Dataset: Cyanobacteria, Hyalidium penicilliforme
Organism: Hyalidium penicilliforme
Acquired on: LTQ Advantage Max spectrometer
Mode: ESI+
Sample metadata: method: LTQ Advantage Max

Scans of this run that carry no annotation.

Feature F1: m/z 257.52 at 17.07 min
          MZ           RA
=========================
     86.0814            5
     87.9263          100
     88.9802           39
    102.0225           26
    103.0015            7
    213.1411            4
    221.2760            6
    239.1075           10

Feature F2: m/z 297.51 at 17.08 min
          MZ           RA
=========================
    135.0048           12
    136.9607           11
    151.0239           14
    166.0807           54
    169.0620           38
    200.0888           10
    203.2351           22
    211.2672           13
    212.1985           20
    226.0243           18
    239.0987           11
    254.2364           16
    261.2293           82
    262.2846           12
    275.9265           13
    279.1717          100
    280.2072           32
    288.9219           12

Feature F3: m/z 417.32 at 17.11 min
          MZ           RA
=========================
    320.2205            7
    385.2668            6
    399.1610          100
    400.1595            4

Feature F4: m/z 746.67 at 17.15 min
          MZ           RA
=========================
    336.0352           27
    361.9772           33
    455.2183           30
    521.6309           31
    550.4245           22
    575.3344           42
    635.2572           21
    682.5430           21
    687.4366           33
    700.3596           85
    702.6849           38
    703.5680           27
    711.3213           48
    714.1857           27
    727.3319           48
    728.5784          100
    729.4462           46
    730.9075           34

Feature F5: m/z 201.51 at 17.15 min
          MZ           RA
=========================
     82.9652           17
     98.8726            5
    126.0191           14
    129.0499           11
    131.0531           19
    135.1684            9
    140.0135           13
    142.0442            5
    145.0945          100
    148.1343            5
    155.0121            9
    157.0966           16
    159.1665           72
    172.1336            6
    173.0533           52
    184.1617           17
    196.2061            4

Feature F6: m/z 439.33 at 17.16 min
          MZ           RA
=========================
    127.9208           11
    334.1552            8
    352.3037           38
    353.2439           12
    356.2248            9
    403.1554           16
    421.2414          100
    422.3178           20

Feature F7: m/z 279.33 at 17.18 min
          MZ           RA
=========================
     95.0363           28
    109.0011           25
    123.0965           27
    137.0661           25
    148.9726           23
    151.0211           26
    161.0660           15
    165.0564           19
    177.0925           17
    179.0533           22
    180.9482           13
    187.2075           18
    195.0986           25
    204.8467           94
    209.2293           30
    223.2066           26
    243.2050           61
    261.2568          100

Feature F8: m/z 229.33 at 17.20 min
          MZ           RA
=========================
    105.0285           23
    151.0405          100
    170.8663            4
    202.2106           10
    211.1921           11
    212.0718            7

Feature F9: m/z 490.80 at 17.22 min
          MZ           RA
=========================
    251.0767           10
    295.0959           11
    301.9518           11
    321.8333           15
    348.2901           12
    357.2310           11
    361.1111           10
    393.2944           12
    423.1765           16
    423.8972           19
    454.3300           22
    455.1348           20
    459.1621           38
    462.3267           15
    472.3606          100
    473.3195           71
    474.4065           25
    481.9876           12

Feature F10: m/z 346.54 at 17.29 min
          MZ           RA
=========================
    105.0685           20
    118.9274           22
    122.9199           90
    131.0393           14
    140.0342           65
    141.1424           28
    155.0214           77
    172.1095           87
    173.0342          100
    174.1438           15
    192.2111           19
    226.0883           82
    227.0892           18
    265.2059           70
    272.0654           14
    286.1825           29
    305.2456           24
    314.1562           36

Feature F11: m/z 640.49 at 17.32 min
          MZ           RA
=========================
    325.0972           11
    343.1442           34
    344.3627            6
    366.1130            9
    369.2554           22
    387.3046           15
    435.1915          100
    436.2415           24
    451.1982            9
    479.2371           86
    480.3000           18
    512.6547            7
    513.3286           31
    596.2085           32
    597.3936            8
    605.0683           11
    612.1735           25
    613.3175           13

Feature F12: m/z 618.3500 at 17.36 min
          MZ           RA
=========================
    244.1568            7
    254.0737           56
    256.2061            8
    272.0511           94
    329.2572            9
    344.0687           64
    347.2343            6
    365.1082           17
    382.0286           10
    417.2692           60
    439.2274            8
    445.3184            5
    463.2401          100
    472.1914            9
    490.2434           10
    490.9095           18
    590.3080           20
    600.0693           40

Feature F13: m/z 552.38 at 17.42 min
          MZ           RA
=========================
    295.2155           12
    312.1618          100
    313.1230           11
    313.7262            8
    328.2825            6
    330.3176            8
    519.1393           12

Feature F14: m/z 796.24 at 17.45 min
          MZ           RA
=========================
    485.3425            6
    521.3007            5
    539.3381            4
    557.2662           39
    577.0143           14
    613.0743            9
    631.0830           18
    649.0753          100
    660.4547            7
    706.1719           14
    724.0768           18
    732.3529           29
    742.2924            5
    760.0751           13
    778.3583           32

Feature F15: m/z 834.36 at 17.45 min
          MZ           RA
=========================
    343.8769           22
    386.6525           29
    477.1243           27
    557.4953           40
    567.0273           98
    609.2654           27
    659.6309           21
    686.9250           69
    700.4946           23
    724.5054           25
    751.8418           30
    760.8357           32
    775.5712           28
    782.7491           22
    790.0613           23
    798.5465           60
    799.5793           37
    816.0487          100

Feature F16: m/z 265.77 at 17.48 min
          MZ           RA
=========================
     90.9728            7
    123.0859            8
    141.0783            7
    150.8993           74
    155.8116           39
    167.9277           15
    169.0394           39
    193.8649           31
    198.1415            7
    206.2541           18
    209.0959           14
    229.2458           16
    230.1672           19
    238.1836            7
    246.9969           36
    248.1586          100
    254.7428           12
    256.2229            9

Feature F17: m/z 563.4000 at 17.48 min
          MZ           RA
=========================
    184.9424           20
    259.1981           31
    359.8848           12
    401.3673          100
    402.4751           23
    435.2415            8
    455.3981           10
    491.3541            7
    495.5034            7
    527.4731            8
    531.2826           18
    535.2596            7
    536.1940            9
    543.7296           13
    545.5255           22
    546.4034            7
    548.1821            8
    548.9506            9

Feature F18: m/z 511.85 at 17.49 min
          MZ           RA
=========================
    301.3008           23
    373.4193           14
    392.9995           14
    402.7108           17
    431.3722           19
    445.5231           14
    465.7684           15
    467.4234           24
    468.4046           14
    475.2269           19
    479.3271           15
    480.5200           16
    485.5697           20
    489.5635           18
    493.3594          100
    494.3275           42
    498.1613           14
    502.1194           45

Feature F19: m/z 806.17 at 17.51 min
          MZ           RA
=========================
    395.0623           22
    528.2435           12
    547.5909           19
    549.0546           13
    581.6972           13
    627.5737           12
    643.2558            9
    690.3876           61
    744.1195           11
    745.7892           41
    748.9821           32
    749.6152          100
    762.5519           25
    764.4049           12
    769.4799           20
    773.4379           12
    787.5537           44
    788.5294           16

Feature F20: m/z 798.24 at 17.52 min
          MZ           RA
=========================
    557.2908           13
    558.2567           24
    559.3525           11
    578.1255           12
    614.1329            8
    632.1179           15
    649.2960           26
    650.1713          100
    651.1272           36
    707.2213           13
    725.1521           16
    726.2200            7
    733.3810           22
    734.4510            8
    743.0846            7
    761.1488           14
    779.2173           43
    780.2426           15

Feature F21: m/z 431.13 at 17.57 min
          MZ           RA
=========================
    157.0317            5
    196.0490            6
    236.1585           10
    242.1562            4
    261.2607           12
    262.2108           11
    263.0558            8
    281.1074            8
    302.7466            6
    311.1349            4
    317.2255            5
    319.1002           17
    363.4261            7
    373.3978            4
    374.4355            4
    386.7850            4
    413.3951          100
    422.0360            5

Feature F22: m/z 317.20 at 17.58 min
          MZ           RA
=========================
    134.9734            6
    146.9542            8
    148.9950            7
    161.1561           12
    162.8218           11
    164.9722            6
    172.9122           13
    191.9090            5
    201.0897           16
    257.1306           15
    259.1832           13
    261.0931           12
    275.0536           10
    281.2881           25
    285.0827           28
    286.3561            6
    299.2259          100
    307.9227           11

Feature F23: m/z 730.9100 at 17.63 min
          MZ           RA
=========================
    258.9657           15
    358.2722           17
    443.8678           15
    445.2566           21
    473.1522           23
    570.5538           17
    576.2014           21
    581.6282           14
    603.3658           20
    665.6169           20
    668.5157           17
    695.5718           30
    698.3776           21
    700.1604           21
    701.2347           19
    712.4268          100
    713.4540           38
    715.6129           14

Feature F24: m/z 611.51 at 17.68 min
          MZ           RA
=========================
    485.2007            5
    537.3562           28
    538.3500           32
    539.3515           12
    549.3728            6
    551.3901            5
    565.3282           24
    566.5972           16
    567.4202          100
    568.4476           37
    579.2369            5
    593.2687            5

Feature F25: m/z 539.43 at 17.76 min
          MZ           RA
=========================
    185.0112           15
    259.1198           30
    377.2125           74
    440.4471           13
    466.2799           16
    467.2057           23
    468.4982           10
    480.4067            8
    495.4331           12
    496.5684           12
    508.7796           17
    509.6610           37
    510.3468           29
    511.2988           90
    512.4443           14
    520.4966           12
    521.3518          100
    522.4509           26

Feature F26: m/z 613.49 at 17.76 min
          MZ           RA
=========================
    538.4113            6
    539.3779           33
    540.3352           20
    553.3447            6
    567.3806           30
    568.6196           14
    569.4122          100
    570.4659           16

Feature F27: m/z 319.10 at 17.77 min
          MZ           RA
=========================
    147.1206            6
    159.1262            4
    177.1137            8
    185.1127            7
    187.1088            6
    188.1295            8
    203.1877            9
    205.1430           32
    255.1569            9
    273.2296           21
    283.3150            9
    301.2209          100

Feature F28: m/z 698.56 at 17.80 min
          MZ           RA
=========================
    648.3567           44
    666.3237           60
    667.3907            4
    680.3419          100
    681.3578            5

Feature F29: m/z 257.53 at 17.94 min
          MZ           RA
=========================
     88.0321           57
    102.1356           11
    103.0323           10
    155.2019            6
    170.1679           12
    173.0826           39
    174.2189            6
    187.2204            9
    191.0650            5
    197.1264            7
    212.9682           22
    226.8803            8
    228.1941           10
    229.2705           10
    237.1910            7
    239.2257          100
    239.9348            8
    243.2713            7

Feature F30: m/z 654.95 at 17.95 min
          MZ           RA
=========================
    347.1657           63
    348.1428           23
    419.1372           17
    581.6810           16
    582.3650           20
    583.0721           15
    583.7379           11
    595.3482           15
    610.2860           11
    619.1153           13
    622.2576           24
    623.4050           23
    625.6444           20
    626.5599           24
    627.5465           13
    636.2037          100
    637.1909           36
    645.8828           11

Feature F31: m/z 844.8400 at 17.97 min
          MZ           RA
=========================
    501.4608           37
    513.5133           22
    514.3949           63
    564.7966           41
    684.3359           25
    719.5221           32
    730.3181           45
    772.0935           26
    776.8329           90
    786.9240           55
    798.3059           27
    800.7516           51
    808.7709           61
    809.9790           37
    813.6433           27
    826.5671          100
    827.5531           39
    836.5201           50

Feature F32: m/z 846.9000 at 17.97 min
          MZ           RA
=========================
    434.2182          100
    435.3489           95
    684.3148           33
    707.6614           45
    716.4587           29
    744.1613           31
    745.5566           25
    746.4291           23
    762.5204           61
    778.5082           53
    788.7935           53
    796.0929           30
    802.4683           26
    805.3949           30
    810.0167           25
    811.1067           43
    828.4937           51
    829.5149           97

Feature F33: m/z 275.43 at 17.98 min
          MZ           RA
=========================
    131.0306           12
    133.0230           16
    145.0678           13
    147.1504           17
    157.1336           12
    159.0476           30
    161.1965           21
    171.1554           14
    173.0505          100
    175.0719           14
    183.1982           20
    187.1419           19
    197.1827           20
    215.2726           19
    229.1212           28
    233.1926           13
    239.1059           89
    257.2215           99

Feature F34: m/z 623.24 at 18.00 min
          MZ           RA
=========================
    451.2032           16
    479.0471           27
    497.1262          100
    577.1216            5
    604.9824            5

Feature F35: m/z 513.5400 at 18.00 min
          MZ           RA
=========================
    185.0879          100
    203.0453           11
    259.1508           86
    260.2920           10
    274.8680            7
    351.2215           93
    352.2121           22
    360.7000            7
    372.8797           10
    388.2698            7
    401.2035           14
    419.2491           18
    466.1996           37
    467.1778           10
    477.9662           12
    481.2754           12
    495.3029           43
    496.4229           25

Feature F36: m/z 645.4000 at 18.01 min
          MZ           RA
=========================
    502.2394           26
    503.3227            7
    546.0786          100
    547.1252           25
    599.2141            6

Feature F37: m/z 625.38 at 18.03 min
          MZ           RA
=========================
    452.4585            5
    453.2388           14
    480.2839            8
    481.0183           32
    497.3860            6
    498.3830           22
    499.1220          100
    579.1349            8
    607.1052            8

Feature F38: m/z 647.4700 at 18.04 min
          MZ           RA
=========================
    503.2234            4
    504.2075           23
    505.2491            6
    547.3623           15
    548.1650          100
    549.2009           21
    601.2216            5

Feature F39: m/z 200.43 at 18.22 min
          MZ           RA
=========================
     70.9359            7
     73.9791           13
     88.0141          100
     99.9473            5
    101.9913           80
    115.9973           29
    130.0687           15
    144.1588            7

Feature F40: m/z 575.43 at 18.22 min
          MZ           RA
=========================
    499.3402           13
    500.3905            4
    531.3199          100
    532.3387           32
    557.2252           19
    558.2787            5

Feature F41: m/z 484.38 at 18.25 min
          MZ           RA
=========================
    256.1723           48
    434.2842            8
    451.7042            6
    452.3223           47
    466.2661          100

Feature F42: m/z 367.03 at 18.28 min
          MZ           RA
=========================
    142.9875          100
    171.1110            9
    175.1296            4
    184.9400           11
    206.2295           10
    221.1125            5
    239.2100            9
    241.7506            6
    265.0397           10
    266.8273            6
    270.2227           10
    275.9470           26
    331.3306           17
    334.3399           12
    334.9687           12
    338.4109           18
    348.2442           20
    349.0728            6

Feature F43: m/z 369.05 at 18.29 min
          MZ           RA
=========================
    160.9356            9
    230.9818            7
    232.1192           12
    233.1069            8
    235.0841           15
    285.2828           18
    301.2887          100
    323.2050           23
    330.7812            7
    333.3069           21
    336.2026           18
    336.9549           49
    339.1136           18
    348.1417           21
    350.6985           48
    352.4067           28
    354.7947            9
    362.4185           14

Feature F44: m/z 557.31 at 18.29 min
          MZ           RA
=========================
    484.1653          100
    525.4697           10
    539.2486           11

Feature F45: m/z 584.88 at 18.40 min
          MZ           RA
=========================
    251.0743           58
    303.9454           42
    451.0913           40
    472.3746           65
    482.3217           41
    492.2929           36
    497.2411           67
    512.9891           55
    540.6203           50
    541.5487           45
    545.9647           61
    547.1840           36
    549.1235           43
    552.4669           71
    553.3722           51
    566.3232          100
    567.3367           95
    569.3226           51

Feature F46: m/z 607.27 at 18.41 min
          MZ           RA
=========================
    341.0948           12
    381.2241          100
    589.1789           56

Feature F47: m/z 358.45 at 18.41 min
          MZ           RA
=========================
    105.0448            5
    107.1210           12
    128.9822            5
    130.9811            5
    133.0824           21
    171.0014           10
    172.9539            5
    188.1423           14
    190.0537            8
    191.0948            5
    213.8531           72
    215.2368            9
    215.9528           73
    290.0535           21
    340.3915          100

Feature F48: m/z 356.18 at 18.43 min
          MZ           RA
=========================
    106.9597           11
    129.0332            6
    133.0416           14
    170.8695            6
    188.0634           15
    213.8510          100
    287.9771           21

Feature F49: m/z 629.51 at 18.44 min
          MZ           RA
=========================
    199.0239            4
    271.0369           47
    345.0805           23
    601.3008          100
    602.3440           42
    611.2446            7

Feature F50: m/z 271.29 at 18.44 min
          MZ           RA
=========================
     89.0544           22
     95.0832           18
    105.0034           26
    135.0167           47
    144.8415           38
    159.1625           26
    161.2024           27
    163.0702           74
    187.0289           45
    189.1214          100
    201.1432           49
    203.0815           22
    209.0974           14
    214.9490           21
    234.0286           15
    243.1818           45
    253.2504           74
    256.0133           38

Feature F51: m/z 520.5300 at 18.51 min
          MZ           RA
=========================
    294.2964           11
    484.3217           10
    485.5488            5
    502.3864          100
    503.4517           31

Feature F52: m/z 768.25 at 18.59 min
          MZ           RA
=========================
    563.4124            5
    605.1237           11
    606.5355            5
    709.3628          100
    717.1755            5
    717.9803            5
    719.8973            4
    726.5444            6
    729.1472            4
    733.0421           19
    733.7352           14
    735.4316            7
    742.0719            9
    742.7341            8
    749.3665           26
    750.3226            7
    751.4049           10
    753.8138           17

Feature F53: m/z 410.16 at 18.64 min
          MZ           RA
=========================
    133.0389           10
    266.0607           48
    268.0367          100
    342.0557           46

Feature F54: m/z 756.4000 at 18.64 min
          MZ           RA
=========================
    364.8235           36
    373.2762           41
    381.2349           40
    424.9206           40
    533.9828           37
    581.4373           40
    657.3672           59
    677.8269           66
    688.3624          100
    689.1686           98
    697.5573           96
    710.4205           38
    719.6464           35
    720.6627           48
    725.0359           45
    737.2513           97
    738.3352           55
    739.5641           35

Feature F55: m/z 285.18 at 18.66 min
          MZ           RA
=========================
     88.0238          100
     89.0562           53
    102.0954           49
    158.8729           56
    160.8426           20
    171.0419           25
    197.2334           27
    222.7894           32
    226.7905           43
    229.1903           23
    239.2386           33
    243.0871           42
    249.1030           30
    252.8285           25
    257.2544           66
    267.0412           42
    270.2238           21
    270.8427           40

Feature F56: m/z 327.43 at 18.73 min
          MZ           RA
=========================
    133.0719           10
    147.1265           25
    152.9858            9
    164.1389           16
    216.9983           10
    228.9496           31
    233.2415           53
    234.2737           23
    250.8314          100
    261.0961           10
    268.2330           11
    270.7077           38
    281.1272           15
    284.2270           11
    291.0188           37
    292.3353           21
    309.0418           94
    310.1829            9

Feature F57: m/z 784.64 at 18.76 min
          MZ           RA
=========================
    249.0435            6
    276.8934            6
    394.1440           13
    424.1709           45
    425.2161            6
    542.3219           10
    609.3933          100
    610.3901           31
    637.2734           37
    638.3928            8
    655.3779           50
    656.4037           13
    738.3777            4
    766.3870           33
    767.3854           12

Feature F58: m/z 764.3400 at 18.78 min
          MZ           RA
=========================
    587.4604           10
    588.3120           27
    589.3945            5
    615.3922           35
    616.2164          100
    617.1605           15
    745.1730            6

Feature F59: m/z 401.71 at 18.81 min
          MZ           RA
=========================
    336.9297            7
    378.2332          100
    378.9240           22
    387.3622            8
    392.3130           41

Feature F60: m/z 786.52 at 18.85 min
          MZ           RA
=========================
    249.0166            6
    394.1975           13
    395.2209            9
    424.2199           33
    425.2306           31
    426.2505           12
    543.3300           10
    609.5491           29
    610.4592          100
    611.4423           40
    637.4816           16
    638.3132           47
    639.3037           15
    655.5408           16
    656.4389           55
    657.4088           22
    767.3865           49
    768.4095           15
